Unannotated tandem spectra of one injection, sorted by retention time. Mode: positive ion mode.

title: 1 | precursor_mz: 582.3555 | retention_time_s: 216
m/z, intensity
89.0597, 72.5
124.0791, 10.2
133.0869, 100.0
146.0907, 11.5
155.0988, 20.5
175.0932, 9.4
177.1133, 82.6
193.0552, 18.6
199.1252, 19.7
221.1358, 31.4
223.1385, 10.7
243.1489, 13.1
252.1527, 9.6
253.1907, 9.6
371.2241, 9.4
571.3297, 18.2
571.8285, 17.8
579.3525, 30.5
579.8441, 11.1
580.3090, 11.1
580.3521, 35.0
580.8477, 13.7

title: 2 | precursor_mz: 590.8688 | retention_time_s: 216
m/z, intensity
89.0610, 100.0
124.0824, 16.1
131.0728, 14.2
133.0840, 56.2
144.0772, 30.1
166.0863, 22.1
177.1115, 44.0
180.1024, 13.7
189.1164, 13.0
221.1429, 19.5
234.1167, 10.1
243.1419, 9.9
243.1540, 12.0
263.1452, 11.5
265.1639, 11.1
397.2286, 10.1
471.2801, 10.1
582.3597, 12.3
588.1961, 11.8
588.3433, 13.0
589.3193, 27.6
590.8681, 43.5

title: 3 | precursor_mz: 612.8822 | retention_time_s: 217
m/z, intensity
89.0607, 87.2
117.0954, 11.2
133.0871, 100.0
134.0905, 20.3
155.1027, 11.6
166.0900, 13.1
177.1106, 38.8
188.1083, 13.1
199.1276, 18.3
221.1387, 45.6
243.1552, 43.7
265.1690, 14.9
344.1737, 24.0
468.2511, 22.1
469.2390, 10.5
593.3342, 33.6
594.3379, 11.4
604.8759, 12.5
609.3553, 12.1
610.3914, 15.7
611.3380, 92.6
612.8851, 30.1

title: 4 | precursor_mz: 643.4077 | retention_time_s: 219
m/z, intensity
89.0600, 83.2
133.0873, 100.0
166.0887, 28.9
168.1093, 17.5
177.1145, 51.4
221.1562, 15.4
239.1511, 17.1
254.1373, 25.7
295.7085, 17.9
296.1880, 17.1
309.1944, 22.9
478.0529, 17.1
502.2302, 17.5
565.6689, 17.1
614.9463, 18.6
634.8845, 44.3
635.4036, 59.6
635.8961, 17.9
637.3752, 68.2
637.8735, 33.9
641.3033, 19.3
643.4103, 96.1

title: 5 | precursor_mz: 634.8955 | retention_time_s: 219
m/z, intensity
89.0598, 50.9
131.0682, 10.1
133.0886, 100.0
155.0971, 15.9
164.1067, 11.7
175.0958, 11.3
177.1133, 30.0
181.1873, 9.9
219.1281, 12.9
243.1495, 20.7
273.9232, 11.3
298.1707, 12.2
331.1030, 10.1
471.1988, 9.9
510.2190, 19.6
533.2151, 10.8
591.1259, 10.6
606.0302, 10.4
627.6638, 11.5
631.3641, 12.0
631.8745, 22.8
633.3522, 20.7

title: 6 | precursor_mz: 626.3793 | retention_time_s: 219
m/z, intensity
89.0591, 16.7
124.0805, 6.4
133.0885, 21.5
155.1000, 5.4
177.1102, 11.3
199.1304, 10.4
212.9299, 5.4
221.1348, 6.5
237.0790, 4.6
265.1679, 9.0
267.0976, 5.5
275.1413, 4.8
393.9713, 7.4
455.9889, 5.4
468.2445, 4.5
594.3455, 4.6
622.0353, 5.5
623.0328, 100.0
623.8636, 7.2
624.0342, 38.8
624.3127, 6.5
624.3710, 6.7

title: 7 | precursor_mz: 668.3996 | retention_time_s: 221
m/z, intensity
89.0614, 100.0
133.0863, 54.2
155.1029, 17.5
177.1149, 12.5
193.0505, 17.7
203.1288, 11.2
219.1220, 10.7
221.1435, 19.5
237.0784, 14.2
417.2092, 11.2
437.2504, 11.5
544.3389, 11.5
622.0406, 10.5
651.3314, 11.2
656.9022, 31.0
657.4128, 14.0
657.9034, 23.0
659.3916, 28.2
665.4167, 39.5
665.9250, 33.0
666.4319, 27.0
668.3942, 26.0

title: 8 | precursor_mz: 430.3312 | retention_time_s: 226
m/z, intensity
128.0718, 11.2
141.0750, 2.2
145.1053, 2.5
161.0675, 2.8
161.1284, 5.2
177.1145, 3.7
225.1709, 2.2
243.1337, 3.0
273.2294, 2.2
281.2296, 2.3
297.2182, 3.3
305.0857, 2.2
315.0706, 2.2
355.6935, 2.9
383.1855, 2.6
391.2079, 2.5
393.2389, 2.5
410.2575, 2.3
412.2101, 4.7
417.2248, 2.2
428.3213, 6.2
430.3351, 100.0

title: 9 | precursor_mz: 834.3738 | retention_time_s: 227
m/z, intensity
126.0942, 4.9
180.1031, 100.0
181.1060, 10.3
305.1859, 22.9
306.1816, 4.6
530.1942, 19.9
531.2006, 5.4
832.3659, 3.0
834.3784, 18.9

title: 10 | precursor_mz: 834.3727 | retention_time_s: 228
m/z, intensity
180.1021, 100.0
181.1061, 13.9
305.1855, 19.3
306.1915, 4.2
530.1968, 26.0
532.1949, 4.2
834.3743, 11.1

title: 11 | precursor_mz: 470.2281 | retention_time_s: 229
m/z, intensity
110.0707, 14.7
112.0887, 6.1
121.0992, 5.6
145.1038, 5.1
156.0779, 15.8
162.0922, 5.3
181.1029, 5.1
252.0740, 5.4
252.1008, 4.5
253.1957, 5.3
255.1143, 5.3
277.2160, 4.7
285.1200, 4.4
327.1342, 5.6
345.1443, 57.7
346.1467, 14.8
395.2870, 4.9
427.0694, 4.6
461.7592, 4.7
467.2366, 4.7
468.3074, 100.0
470.2281, 25.2

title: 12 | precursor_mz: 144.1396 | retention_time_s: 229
m/z, intensity
88.0743, 22.2
102.0906, 9.3
117.0676, 7.9
121.9863, 11.6
122.0154, 13.2
144.1384, 100.0

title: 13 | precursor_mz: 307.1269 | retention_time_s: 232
m/z, intensity
122.0947, 60.5
128.0586, 10.6
130.0790, 10.3
140.1226, 10.3
153.0016, 17.0
164.0697, 11.2
164.1125, 10.9
174.0652, 12.5
177.1121, 10.3
182.1204, 100.0
191.0598, 11.2
223.1130, 10.9
227.1228, 11.2
232.0793, 11.5
236.1104, 12.2
247.1802, 18.8
248.1835, 16.4
251.2016, 12.5
269.9157, 14.6
273.0847, 10.3
297.0978, 10.6
305.1542, 15.5

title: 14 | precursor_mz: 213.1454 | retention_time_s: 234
m/z, intensity
113.0929, 4.9
124.0817, 7.8
133.0648, 9.0
144.0921, 7.2
153.0995, 9.5
156.0804, 10.4
170.1818, 6.9
194.1214, 9.5
195.1224, 14.5
200.0566, 6.9
201.0612, 6.4
213.1437, 100.0

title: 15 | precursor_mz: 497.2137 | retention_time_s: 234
m/z, intensity
111.0728, 12.3
117.0723, 12.0
171.1192, 12.6
180.0977, 17.2
182.1095, 13.8
227.1803, 32.8
250.1377, 12.0
260.1036, 11.4
347.1637, 16.3
351.2006, 35.9
359.2209, 13.8
380.3341, 14.4
398.3412, 20.6
422.1988, 12.9
457.2196, 80.7
458.2218, 14.4
479.2534, 14.1
481.2802, 17.2
482.2823, 13.5
495.2458, 32.5
495.3170, 16.6
497.2089, 100.0

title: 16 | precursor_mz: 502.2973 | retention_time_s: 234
m/z, intensity
77.9225, 9.8
123.0799, 8.9
130.0503, 9.1
180.0984, 8.9
203.1801, 14.6
207.1161, 10.5
217.1702, 9.3
237.0767, 13.9
255.2266, 9.6
347.1549, 11.5
352.1975, 12.0
380.3568, 9.1
381.3332, 9.3
382.3468, 49.0
383.3542, 17.7
465.3000, 12.4
474.7675, 9.3
482.2762, 19.1
499.2287, 14.6
500.2779, 17.7
500.7493, 9.3
502.2931, 100.0

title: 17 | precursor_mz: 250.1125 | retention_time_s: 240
m/z, intensity
85.0253, 4.7
99.0414, 5.0
126.0342, 3.4
131.0051, 3.1
134.0528, 7.1
136.0613, 3.3
143.0717, 5.6
144.0934, 3.1
150.0069, 5.9
165.0210, 3.3
178.0451, 5.6
182.0493, 73.6
183.0489, 3.6
183.1450, 3.3
184.0535, 5.4
194.0446, 7.6
229.1010, 5.0
233.1774, 5.9
238.9585, 6.8
242.0797, 3.4
243.0418, 5.3
250.1141, 100.0

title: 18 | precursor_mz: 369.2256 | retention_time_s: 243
m/z, intensity
84.0790, 4.8
86.0929, 3.2
101.0625, 4.4
120.0794, 3.0
133.0898, 4.0
141.0438, 3.1
146.9527, 3.5
149.8920, 3.6
168.1104, 3.0
174.0993, 4.5
184.0677, 3.9
224.0621, 3.6
247.1564, 3.0
270.0654, 3.3
317.2037, 3.4
348.0547, 3.1
351.2180, 6.8
352.2414, 3.0
356.1321, 3.1
363.1916, 3.8
367.1278, 5.7
369.2247, 100.0

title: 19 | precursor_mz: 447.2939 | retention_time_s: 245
m/z, intensity
107.0517, 2.0
128.0717, 2.2
146.1285, 2.0
151.0794, 2.4
161.1378, 2.0
185.1325, 2.1
233.1556, 1.9
237.0768, 1.8
247.1462, 2.0
273.2242, 3.9
355.2135, 2.2
385.1850, 2.1
407.1658, 2.2
422.1130, 1.9
428.3199, 2.9
430.2520, 1.8
430.3332, 22.1
431.2670, 2.3
431.3399, 6.3
436.7032, 1.9
445.2437, 2.9
447.2942, 100.0

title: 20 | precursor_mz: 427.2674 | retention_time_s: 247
m/z, intensity
117.0907, 15.9
121.0762, 6.4
126.0918, 9.1
135.0746, 6.8
167.1069, 7.3
171.1188, 8.1
175.1154, 7.7
199.1237, 7.9
215.1791, 7.2
225.1450, 6.3
227.1494, 8.8
246.1069, 8.2
248.0745, 6.3
257.1592, 6.8
299.2003, 6.6
300.9290, 9.1
349.2432, 6.3
365.1558, 7.5
395.2996, 7.3
425.1031, 8.1
425.1752, 26.7
427.2671, 100.0

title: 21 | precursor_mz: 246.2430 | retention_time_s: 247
m/z, intensity
83.0535, 11.7
88.0775, 10.0
117.0702, 9.3
124.0856, 11.7
128.9001, 8.6
133.0979, 12.4
149.0797, 14.1
150.9740, 10.3
173.0168, 11.0
187.1129, 9.6
209.1104, 7.9
212.9592, 16.8
226.1804, 11.3
227.1790, 7.2
228.1443, 10.3
228.1886, 8.2
242.1334, 13.1
246.2454, 100.0

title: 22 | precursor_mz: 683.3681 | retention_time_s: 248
m/z, intensity
126.0913, 16.3
138.8931, 11.8
180.1019, 16.5
194.1184, 62.2
204.1017, 36.8
220.1004, 32.3
222.1120, 13.5
248.0972, 11.0
266.1016, 87.0
267.1108, 13.3
268.1208, 49.9
269.1265, 12.3
293.1866, 41.8
294.1922, 19.0
303.1703, 60.9
319.2016, 45.4
329.1823, 13.8
345.1852, 19.8
346.1837, 15.0
391.1867, 100.0
392.1888, 30.1
680.4117, 11.5

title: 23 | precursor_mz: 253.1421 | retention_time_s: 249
m/z, intensity
97.0646, 12.2
104.1112, 24.7
111.0492, 13.9
112.0865, 8.1
121.1032, 6.8
161.1475, 9.8
177.1079, 10.8
188.9271, 7.1
192.8909, 10.1
197.0751, 6.4
204.1194, 9.1
207.0816, 7.8
209.9585, 7.1
211.9201, 6.8
217.9304, 5.4
220.8944, 16.9
231.0760, 15.2
238.0826, 10.8
253.1442, 100.0

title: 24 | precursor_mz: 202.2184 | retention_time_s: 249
m/z, intensity
85.0876, 6.8
155.0559, 6.5
160.9619, 5.8
161.0621, 7.7
167.1491, 5.1
173.1286, 5.1
176.7946, 5.6
181.0545, 5.6
184.2069, 5.8
185.2083, 5.1
202.2166, 100.0

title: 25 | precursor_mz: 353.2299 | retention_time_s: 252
m/z, intensity
114.0702, 5.8
131.0916, 6.3
144.0601, 6.7
155.0862, 6.5
155.1080, 5.1
159.0497, 5.3
161.1274, 5.6
173.0955, 5.3
213.1730, 5.3
215.0821, 5.6
251.1008, 6.0
257.9978, 8.2
269.0966, 7.2
291.6939, 6.8
305.1270, 11.2
305.1917, 5.8
307.1974, 5.4
313.2025, 5.8
341.1427, 6.0
342.1200, 5.8
351.2138, 13.1
353.2287, 100.0

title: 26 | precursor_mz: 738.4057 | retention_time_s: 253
m/z, intensity
157.1039, 9.7
166.0910, 21.1
167.8768, 11.6
168.1041, 9.7
180.1027, 100.0
219.1088, 9.1
235.1079, 10.0
305.1853, 17.7
320.6575, 11.4
343.1302, 9.4
345.1717, 17.5
346.1906, 12.7
351.1457, 11.6
364.1813, 10.2
434.2353, 40.5
485.2106, 11.6
487.7611, 10.2
502.0430, 13.0
515.2365, 10.0
622.0365, 9.7
733.0850, 10.0
738.4018, 26.0

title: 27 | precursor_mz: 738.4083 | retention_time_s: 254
m/z, intensity
89.0631, 10.0
180.1026, 100.0
181.1078, 17.0
192.1087, 7.7
207.1598, 7.5
211.0936, 7.5
305.1878, 19.8
308.0637, 7.5
328.8563, 7.5
394.2322, 7.3
433.9294, 7.3
434.2240, 28.4
459.2668, 7.5
470.2715, 16.4
517.3204, 8.9
531.7943, 10.0
568.1310, 7.3
595.3433, 15.2
596.3511, 8.2
643.1710, 8.4
682.3215, 7.7
738.4101, 35.0

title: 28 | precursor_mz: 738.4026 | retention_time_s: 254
m/z, intensity
180.1014, 100.0
181.1066, 14.9
206.0854, 11.4
208.1003, 15.2
239.1007, 11.4
251.1229, 11.4
284.8358, 11.7
309.1354, 16.8
345.1824, 13.6
346.1891, 14.6
403.0681, 13.6
426.2012, 11.7
434.2326, 40.0
449.2318, 16.2
451.2139, 11.1
492.1526, 12.1
595.3506, 32.7
596.3395, 12.4
610.2870, 11.4
635.6035, 11.1
736.7109, 11.7
738.4035, 25.4

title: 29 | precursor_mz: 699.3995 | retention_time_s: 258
m/z, intensity
83.0846, 14.5
149.0982, 11.3
208.1148, 10.8
210.1106, 18.1
242.0888, 10.8
265.1191, 13.3
282.1334, 19.0
313.2430, 10.5
327.3174, 10.5
337.1706, 11.9
345.1770, 11.0
347.1964, 22.9
407.2230, 100.0
408.2130, 22.9
419.6827, 11.6
474.7256, 13.9
504.1864, 10.5
638.3354, 12.5
642.2072, 15.9
644.0056, 14.2
684.3301, 12.2
699.3931, 12.5

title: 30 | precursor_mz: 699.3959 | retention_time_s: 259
m/z, intensity
92.0594, 7.0
173.1408, 6.6
174.0891, 9.0
175.0976, 7.5
210.1160, 8.4
257.1292, 7.7
282.1326, 32.5
306.2683, 7.2
345.1936, 6.6
362.2665, 9.4
379.6521, 7.3
389.2240, 6.2
407.2198, 100.0
408.2217, 36.2
462.1673, 6.2
471.3411, 7.3
484.8755, 8.6
506.7751, 6.8
545.2397, 7.0
681.3718, 6.4
697.4474, 7.2
699.3945, 7.9

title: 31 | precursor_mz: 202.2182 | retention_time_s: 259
m/z, intensity
110.0739, 4.0
117.9660, 5.1
166.0745, 6.5
174.1848, 19.4
178.9554, 5.4
179.1143, 2.5
181.1578, 4.1
184.1716, 11.3
202.2171, 100.0

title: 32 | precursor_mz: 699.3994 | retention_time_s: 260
m/z, intensity
150.0920, 6.7
175.0927, 5.3
192.1033, 15.3
210.1112, 10.2
254.1362, 9.6
264.1233, 14.5
282.1358, 30.2
300.2498, 5.8
339.1665, 7.0
389.2076, 5.4
390.2226, 5.0
407.2173, 100.0
408.2204, 20.2
470.2786, 7.3
486.2599, 7.5
495.2225, 4.7
536.5250, 5.8
596.8179, 4.7
611.2369, 5.1
644.0104, 5.7
647.3720, 5.3
653.2424, 5.4

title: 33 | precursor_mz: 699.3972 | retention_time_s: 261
m/z, intensity
132.0833, 11.2
185.1336, 7.1
210.1070, 5.5
254.1434, 9.2
264.1240, 7.8
281.0875, 5.8
282.1339, 30.0
283.1377, 5.6
313.0318, 5.5
323.1667, 7.5
335.0624, 5.5
335.1962, 7.1
347.1992, 15.7
379.2249, 8.7
389.2037, 5.8
403.1981, 6.2
407.2187, 100.0
408.2101, 18.6
410.2181, 5.8
578.2622, 6.1
579.7523, 5.9
681.3923, 7.7

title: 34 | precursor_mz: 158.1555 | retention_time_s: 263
m/z, intensity
102.0894, 15.5
105.0874, 6.4
128.9526, 7.7
140.9606, 10.7
143.9954, 9.3
153.9589, 5.9
158.1551, 100.0

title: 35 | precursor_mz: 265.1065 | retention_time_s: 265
m/z, intensity
104.1089, 4.9
107.0442, 4.7
115.1131, 6.8
131.9486, 5.4
158.0565, 7.7
159.0508, 4.7
166.0894, 5.6
172.9552, 6.8
173.0482, 4.9
179.1200, 6.1
189.0875, 7.5
195.1216, 5.2
199.1054, 6.8
208.1255, 7.7
220.2086, 5.6
223.1108, 8.4
229.0861, 14.5
239.1828, 6.6
242.1337, 6.1
251.0795, 4.9
263.1713, 11.9
265.1054, 100.0

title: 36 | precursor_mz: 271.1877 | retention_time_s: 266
m/z, intensity
86.0980, 11.2
159.0196, 5.8
179.1225, 7.3
185.1347, 10.0
209.0865, 6.7
218.2497, 10.9
223.2018, 8.5
242.9162, 5.8
243.2115, 6.1
249.8228, 11.2
253.1730, 8.5
260.1576, 15.1
271.1895, 100.0

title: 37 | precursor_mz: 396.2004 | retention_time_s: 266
m/z, intensity
107.0502, 14.6
117.0679, 4.7
119.0880, 5.6
134.0580, 6.0
166.0860, 7.9
174.1346, 4.9
197.0771, 5.1
202.0887, 4.7
221.1187, 4.6
223.1425, 6.9
229.1351, 9.1
230.1355, 5.1
230.2917, 4.7
231.1316, 5.4
262.1448, 5.4
272.1512, 6.1
274.1338, 5.4
289.1554, 100.0
290.1584, 20.6
377.2795, 8.7
377.9276, 4.9
396.2035, 20.3

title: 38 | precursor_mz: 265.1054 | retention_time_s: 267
m/z, intensity
91.0628, 74.5
116.0626, 55.3
120.0805, 100.0
122.0839, 55.3
128.9553, 61.7
147.0100, 40.4
161.0955, 70.2
173.1528, 40.4
181.1053, 57.5
194.1171, 68.1
204.0592, 57.5
212.1325, 80.9
241.0549, 40.4
250.9423, 34.0
260.0270, 63.9

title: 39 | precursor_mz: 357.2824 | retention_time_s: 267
m/z, intensity
95.0507, 100.0
95.0853, 50.0
111.1065, 51.9
118.0797, 77.8
147.1174, 66.7
149.1331, 74.1
153.0714, 53.7
168.1100, 63.0
171.0474, 83.3
171.1225, 72.2
187.1537, 63.0
189.1294, 46.3
201.1544, 53.7
216.1634, 64.8
225.1572, 83.3
235.1642, 63.0
237.1235, 46.3
237.1507, 55.6
275.2078, 85.2
303.2068, 75.9
327.9447, 61.1
355.2481, 85.2

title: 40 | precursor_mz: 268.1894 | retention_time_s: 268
m/z, intensity
96.0920, 6.1
117.0732, 5.3
121.1030, 12.4
123.1193, 7.6
136.0706, 8.6
173.0121, 5.3
181.1036, 6.6
193.1253, 6.6
195.0189, 5.6
203.1449, 6.6
206.0970, 7.9
210.0714, 6.1
234.9635, 6.9
239.0723, 5.6
243.0609, 8.9
243.1174, 8.9
246.0619, 12.7
250.1788, 6.1
251.0743, 7.6
256.1469, 8.1
261.0796, 6.6
268.1905, 100.0

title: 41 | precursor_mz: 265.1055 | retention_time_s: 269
m/z, intensity
120.0801, 5.8
121.1042, 5.2
168.9264, 9.6
177.0878, 5.8
190.0973, 7.1
197.0880, 11.0
203.0705, 9.9
218.2225, 11.3
220.1315, 10.7
221.0876, 9.3
227.1066, 7.7
236.1443, 8.2
236.2014, 6.9
240.1343, 8.0
244.1424, 8.0
248.2076, 5.8
248.2410, 6.6
249.2142, 11.3
254.1577, 17.9
258.1575, 9.3
263.1591, 11.3
265.1084, 100.0

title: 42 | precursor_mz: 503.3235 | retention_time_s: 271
m/z, intensity
121.0979, 13.1
129.0715, 12.1
133.0846, 12.1
173.1340, 15.6
175.1246, 13.5
183.0977, 11.8
187.1489, 12.5
209.1241, 12.5
219.1663, 11.4
221.1405, 12.5
223.1118, 13.8
271.2065, 24.9
287.1704, 12.8
305.1435, 11.8
389.2591, 13.8
418.3055, 11.8
435.1721, 12.1
443.2417, 19.7
465.2790, 18.3
483.3488, 12.5
500.3418, 17.7
503.3188, 100.0

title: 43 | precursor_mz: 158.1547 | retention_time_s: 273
m/z, intensity
74.9321, 5.8
115.9625, 5.2
135.9325, 10.1
143.0861, 11.3
158.1560, 100.0

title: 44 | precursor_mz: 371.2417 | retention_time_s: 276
m/z, intensity
86.0962, 9.9
137.0948, 8.1
147.1267, 8.5
149.1013, 8.3
155.0994, 9.0
163.1108, 10.5
170.0811, 7.0
187.1235, 7.2
193.1209, 8.3
217.1304, 8.3
237.1270, 7.6
247.1697, 10.3
284.1433, 7.4
305.1816, 8.1
343.1819, 7.8
351.2602, 7.4
355.2026, 9.2
355.2408, 8.7
355.2658, 12.3
356.2391, 7.8
369.3000, 9.4
371.2372, 100.0

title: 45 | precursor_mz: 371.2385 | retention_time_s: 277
m/z, intensity
103.1202, 35.1
107.0843, 25.4
119.0856, 59.7
145.0981, 41.0
151.0358, 33.6
158.0294, 39.6
167.1031, 45.5
168.1040, 24.6
175.1470, 27.6
197.1338, 23.1
237.1552, 57.5
239.1871, 29.1
241.1253, 23.1
255.2178, 27.6
273.1860, 30.6
284.1266, 26.1
317.2128, 29.1
344.1638, 25.4
348.7238, 37.3
355.2627, 100.0
369.1949, 24.6
369.2174, 31.3

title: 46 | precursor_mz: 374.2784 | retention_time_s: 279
m/z, intensity
145.1029, 10.9
147.1179, 6.9
159.1176, 5.8
161.1319, 5.2
168.0871, 3.4
171.1211, 5.6
173.1341, 3.3
183.1211, 3.4
185.1323, 3.6
199.1475, 3.4
213.1641, 5.9
221.1454, 3.3
227.1755, 5.5
239.1804, 11.4
245.1516, 3.7
254.2052, 3.4
319.2410, 5.2
337.2524, 3.3
355.2644, 100.0
356.2684, 26.2
357.2671, 3.6
374.2775, 21.9

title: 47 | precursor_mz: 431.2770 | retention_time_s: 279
m/z, intensity
109.1029, 6.7
132.1079, 7.9
135.1157, 7.3
140.1081, 7.9
144.0788, 7.7
149.1313, 10.8
161.0766, 6.5
161.1324, 15.7
177.0956, 6.7
179.1160, 6.7
277.1549, 9.0
282.7785, 10.2
292.1266, 6.7
306.1620, 6.7
337.7031, 7.9
359.1653, 6.9
395.2946, 7.3
399.0475, 7.7
413.3183, 7.5
416.3285, 7.1
429.2428, 15.9
431.2787, 100.0

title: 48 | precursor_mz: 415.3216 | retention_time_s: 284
m/z, intensity
101.0581, 39.1
116.0601, 39.1
135.1196, 47.8
147.1117, 52.2
149.1365, 39.1
159.1183, 83.7
167.0866, 38.0
209.1337, 44.6
227.1775, 45.7
273.2193, 46.7
287.2055, 37.0
329.2789, 38.0
346.2076, 45.7
363.2987, 55.4
381.3192, 100.0
396.3221, 42.4
397.3089, 38.0
398.3427, 57.6
408.6751, 40.2
413.3054, 56.5
413.3848, 73.9
415.3271, 75.0

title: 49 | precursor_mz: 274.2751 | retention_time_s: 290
m/z, intensity
123.0781, 4.5
135.0441, 4.0
149.0972, 3.7
171.1250, 3.5
173.1101, 3.2
199.9616, 3.5
227.1251, 5.0
233.0732, 3.8
255.1390, 2.8
255.1706, 4.5
255.2275, 2.7
256.1889, 4.7
256.2697, 15.5
258.0374, 4.2
263.1319, 4.7
274.2765, 100.0

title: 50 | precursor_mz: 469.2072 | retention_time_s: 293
m/z, intensity
106.0743, 15.7
119.0815, 27.5
135.1196, 23.3
143.0890, 12.1
147.1202, 25.9
183.1364, 16.1
250.1670, 11.1
271.0875, 11.1
271.2104, 12.1
290.1488, 15.1
349.1636, 13.1
375.2501, 12.8
407.2126, 19.0
409.1831, 12.8
410.1857, 17.1
423.3333, 15.1
447.2311, 12.5
452.3242, 11.1
459.7228, 11.1
467.2253, 52.1
467.3005, 14.1
469.2082, 100.0

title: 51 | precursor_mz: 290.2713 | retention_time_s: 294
m/z, intensity
79.0238, 4.7
84.9645, 6.7
123.1169, 10.0
130.0051, 4.3
137.9644, 4.0
148.8957, 6.0
165.0754, 4.1
167.9966, 4.5
171.0110, 5.2
194.0910, 4.3
210.0717, 4.5
213.1480, 4.5
215.0029, 4.3
231.8598, 4.0
241.0953, 5.5
242.2484, 30.7
255.0370, 5.2
258.1367, 4.5
268.1530, 4.1
269.1555, 5.7
273.2732, 4.8
290.2703, 100.0

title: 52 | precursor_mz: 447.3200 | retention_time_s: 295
m/z, intensity
99.0804, 6.0
107.0868, 5.8
109.0999, 7.2
135.1183, 6.0
145.0991, 5.8
147.1210, 12.7
153.1044, 5.6
209.1102, 6.5
211.1425, 10.3
222.1609, 6.5
223.1589, 5.8
231.1800, 7.4
236.1612, 6.0
244.1400, 5.2
275.1531, 6.7
367.3010, 7.2
411.3370, 5.6
413.2973, 9.0
414.3033, 12.7
417.0051, 6.3
445.3048, 5.6
447.3165, 100.0

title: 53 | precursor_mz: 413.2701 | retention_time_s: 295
m/z, intensity
81.0692, 9.7
121.0966, 9.0
135.1227, 10.4
138.0913, 11.1
149.1369, 17.7
155.1127, 11.1
164.0831, 12.8
289.1718, 10.1
290.2459, 11.1
295.2118, 12.2
297.1360, 11.1
325.1573, 10.1
358.0784, 11.1
359.2358, 10.8
361.2350, 11.1
365.2563, 9.7
387.0568, 10.4
393.2088, 9.0
394.2607, 10.1
401.9520, 9.7
411.2769, 16.0
413.2652, 100.0

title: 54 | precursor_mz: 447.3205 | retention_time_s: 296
m/z, intensity
131.1073, 9.5
143.0195, 11.8
147.1171, 16.1
148.1307, 8.9
159.1196, 9.5
183.1239, 10.1
187.1467, 11.8
200.1121, 10.7
205.1209, 9.2
210.2145, 9.5
265.1813, 23.1
267.1727, 10.1
289.2274, 11.8
309.2634, 17.6
316.2339, 13.8
326.2207, 10.7
395.2944, 24.5
414.3084, 10.9
424.1654, 14.4
429.3012, 13.0
445.2860, 13.0
447.3204, 100.0

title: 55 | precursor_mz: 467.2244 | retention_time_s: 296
m/z, intensity
83.0883, 11.0
129.0557, 12.1
179.1075, 13.9
237.1561, 11.6
255.1519, 12.4
263.1658, 11.3
279.1628, 11.0
310.1572, 13.9
323.2768, 11.3
347.1804, 15.0
387.2166, 10.7
394.2377, 10.7
397.2713, 11.0
407.2068, 27.2
413.2690, 20.5
413.2966, 17.3
451.3069, 22.3
464.3124, 15.3
464.3450, 17.1
465.2491, 11.6
465.2891, 24.6
467.2313, 100.0

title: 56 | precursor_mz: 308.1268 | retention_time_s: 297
m/z, intensity
121.0923, 7.2
123.1153, 8.1
133.1000, 6.1
150.0650, 8.9
157.1157, 6.4
159.0742, 10.8
175.1100, 6.1
187.0366, 8.3
191.1108, 10.8
205.1869, 7.2
207.1033, 6.9
229.2002, 6.1
235.1633, 5.6
249.1460, 11.9
252.1010, 7.2
260.9754, 6.1
270.9132, 6.9
272.0630, 6.7
289.2406, 8.1
291.2297, 5.3
295.2262, 7.5
308.1282, 100.0

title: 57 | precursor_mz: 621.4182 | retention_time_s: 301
m/z, intensity
212.9177, 10.6
243.9438, 10.3
245.9389, 30.2
246.9175, 8.8
247.9341, 15.5
269.9379, 14.5
274.9345, 9.6
287.9476, 14.2
288.9346, 8.6
289.9442, 12.0
290.9305, 12.4
329.9590, 8.7
331.9544, 14.7
393.9691, 23.5
413.9769, 13.3
455.9898, 10.2
475.9943, 22.5
477.9941, 26.0
540.0070, 56.3
541.0107, 10.2
558.0179, 19.1
621.4207, 100.0

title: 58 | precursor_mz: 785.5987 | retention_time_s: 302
m/z, intensity
119.0868, 19.6
127.0899, 11.0
135.1171, 12.3
211.9482, 11.7
264.0999, 11.4
309.2638, 10.1
353.1443, 12.6
354.2243, 12.6
357.2810, 100.0
358.2806, 34.7
359.3054, 12.3
373.2628, 11.7
375.2852, 34.1
376.2924, 10.7
391.3189, 14.2
392.2830, 11.0
476.2917, 10.4
512.5820, 12.6
534.2418, 9.8
727.3676, 11.4
776.9344, 16.4
783.3852, 10.1

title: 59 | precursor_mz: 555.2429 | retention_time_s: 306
m/z, intensity
117.0716, 7.9
145.1031, 9.7
155.0526, 7.2
163.1467, 10.4
169.1118, 7.8
173.1336, 31.4
295.2061, 10.2
303.0309, 7.9
351.8606, 7.2
435.1945, 14.5
437.2284, 11.3
457.1779, 7.4
465.2586, 9.9
493.2417, 11.8
495.2520, 17.1
499.3780, 6.5
528.2516, 7.1
541.3067, 7.8
545.3430, 6.7
553.2620, 53.3
553.3293, 13.2
555.2454, 100.0

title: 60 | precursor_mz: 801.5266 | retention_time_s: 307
m/z, intensity
355.2642, 9.6
373.2742, 7.5
391.2833, 19.5
392.2821, 5.5
408.3090, 9.6
409.3138, 3.6
411.2509, 40.0
412.2502, 8.7
413.2672, 100.0
414.2714, 24.0
415.2746, 3.1
801.5220, 3.2

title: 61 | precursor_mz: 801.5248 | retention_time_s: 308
m/z, intensity
115.0557, 4.6
117.0914, 4.2
149.1360, 4.2
169.1248, 5.6
202.2321, 5.7
211.1242, 4.9
265.1675, 4.2
355.2606, 4.1
375.1777, 4.3
391.0753, 5.9
392.2897, 4.1
411.1836, 5.7
411.2519, 100.0
412.2615, 20.6
413.2650, 54.4
414.2723, 11.1
422.0718, 5.1
470.6627, 5.1
519.2716, 4.9
620.8926, 4.2
799.3618, 5.4
799.5245, 6.8

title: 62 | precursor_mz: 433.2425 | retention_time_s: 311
m/z, intensity
83.0485, 3.8
107.0858, 4.1
119.0857, 100.0
120.0890, 11.9
129.0569, 3.1
133.0631, 4.5
135.0813, 49.8
136.0847, 4.7
281.1382, 16.5
405.1620, 5.6
415.2107, 24.8
416.2164, 8.4

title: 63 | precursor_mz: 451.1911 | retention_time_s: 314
m/z, intensity
121.1034, 15.3
133.0988, 14.7
141.0908, 16.3
157.0808, 26.0
161.1373, 13.3
189.1660, 16.0
235.1682, 19.3
269.1769, 11.7
376.1898, 11.7
397.3034, 33.3
408.1522, 12.7
415.3212, 100.0
416.3267, 16.7
423.1796, 17.3
426.1386, 16.7
428.1866, 16.3
431.3143, 13.3
433.2921, 16.3
446.1941, 21.0
449.2074, 14.7
449.2869, 33.3
451.1874, 12.0

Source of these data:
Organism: Homo sapiens
Instrument: maXis
Study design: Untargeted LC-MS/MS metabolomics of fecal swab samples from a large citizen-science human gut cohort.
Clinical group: unhealthy (not otherwise specified)
Material: feces
Extract: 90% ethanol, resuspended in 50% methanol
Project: AmericanGut3K dataset
